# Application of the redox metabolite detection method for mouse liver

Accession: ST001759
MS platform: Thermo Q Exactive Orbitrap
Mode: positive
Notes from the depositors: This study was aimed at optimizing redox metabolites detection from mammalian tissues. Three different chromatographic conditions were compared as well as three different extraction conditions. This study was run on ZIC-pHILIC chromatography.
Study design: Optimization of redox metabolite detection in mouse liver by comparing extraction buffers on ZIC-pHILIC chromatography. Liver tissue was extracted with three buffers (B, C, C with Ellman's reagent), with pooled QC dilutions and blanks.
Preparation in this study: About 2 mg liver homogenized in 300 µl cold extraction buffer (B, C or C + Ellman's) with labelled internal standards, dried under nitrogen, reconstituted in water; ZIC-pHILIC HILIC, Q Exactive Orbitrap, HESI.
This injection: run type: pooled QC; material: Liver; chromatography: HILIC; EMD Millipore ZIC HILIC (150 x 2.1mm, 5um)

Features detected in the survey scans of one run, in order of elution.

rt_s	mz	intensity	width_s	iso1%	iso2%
569	322.910	2.4e4	18	-	-
569	338.342	2.1e4	15	-	-
570	226.936	3.6e4	20	-	-
570	393.014	3.3e4	23	-	-
570	290.087	2.6e4	11	-	-
570	236.897	2.4e4	18	-	-
570	371.032	2.1e4	15	-	-
570	304.936	2.0e4	14	-	-
570	477.397	2.0e4	15	-	-
570	580.322	1.9e4	8	-	-
570	88.112	1.9e4	26	-	-
570	425.287	1.8e4	9	-	-
570	628.549	1.8e4	8	-	-
570	153.102	1.5e4	14	-	-
572	234.918	5.8e4	23	-	-
572	168.044	4.2e4	15	-	-
572	244.932	2.5e4	24	-	-
572	159.138	2.1e4	27	-	-
572	189.149	2.1e4	21	-	-
572	169.170	1.9e4	12	-	-
573	168.946	4.9e4	23	-	-
573	268.893	4.2e4	27	-	-
573	131.118	3.3e4	62	-	-
573	133.101	1.5e4	12	-	-
575	194.058	4.4e4	15	-	-
575	87.044	3.3e4	33	-	-
575	156.102	2.4e4	15	-	-
575	546.464	2.2e4	15	-	-
575	202.069	2.2e4	15	-	-
575	159.149	2.2e4	15	-	-
575	760.218	1.9e4	11	-	-
575	212.164	1.8e4	9	-	-
575	182.024	1.6e4	21	-	-
575	144.175	1.6e4	8	-	-
576	158.118	2.2e4	41	-	-
576	218.938	2.1e4	14	-	-
576	188.176	2.0e4	21	-	-
576	164.107	2.0e4	23	-	-
576	364.136	2.0e4	23	-	-
578	178.946	6.2e4	14	-	-
578	249.016	3.7e4	17	-	-
578	193.971	3.2e4	11	-	-
578	537.355	2.1e4	29	-	-
578	259.943	2.0e4	8	-	-
578	159.065	1.8e4	15	-	-
578	404.236	1.7e4	18	-	-
579	253.999	4.2e4	12	-	-
579	232.004	2.9e4	14	-	-
579	223.096	1.6e4	9	-	-
581	150.014	4.2e4	15	-	-
581	247.982	3.2e4	12	-	-
581	196.039	2.7e4	9	-	-
581	201.087	2.1e4	26	-	-
581	180.062	2.1e4	12	-	-
581	268.060	1.9e4	14	-	-
581	181.159	1.7e4	14	-	-
582	152.049	5.4e4	17	-	-
582	106.050	5.2e4	21	-	-
582	76.039	5.1e4	18	-	-
582	233.038	4.1e4	15	-	-
582	227.034	4.0e4	14	-	-
582	758.220	3.2e4	81	58	-
582	316.188	2.5e4	30	-	-
582	125.107	1.9e4	12	-	-
584	139.075	2.5e4	29	-	-
584	116.002	2.5e4	14	-	-
584	157.122	2.4e4	30	-	-
584	154.074	2.2e4	9	-	-
584	230.175	1.8e4	15	-	-
584	79.021	1.8e4	20	-	-
584	183.138	1.6e4	15	-	-
585	118.061	5.9e4	17	-	-
585	564.997	5.4e4	11	-	-
585	571.016	4.9e4	14	-	-
585	260.027	4.4e4	12	-	-
585	249.108	3.9e4	9	-	-
585	125.038	3.7e4	38	-	-
585	169.086	2.6e4	52	-	-
585	556.441	2.5e4	24	-	-
585	210.197	2.5e4	18	-	-
585	251.070	2.3e4	27	-	-
585	457.158	2.1e4	15	-	-
585	238.180	2.1e4	30	-	-
585	154.134	2.0e4	15	-	-
585	130.933	2.0e4	23	-	-
585	172.141	1.7e4	18	-	-
587	543.017	4.2e4	14	-	-
587	592.997	3.5e4	12	-	-
587	128.071	3.3e4	51	-	-
587	425.044	3.2e4	18	-	-
587	153.127	2.7e4	19	-	-
587	157.028	2.3e4	27	-	-
587	122.096	2.0e4	14	-	-
587	509.323	1.9e4	11	-	-
587	170.118	1.7e4	9	-	-
587	220.199	1.5e4	11	-	-
588	184.064	4.4e4	6	-	-
588	604.043	4.1e4	14	-	-
588	284.032	3.3e4	11	-	-
588	965.097	2.8e4	12	-	-
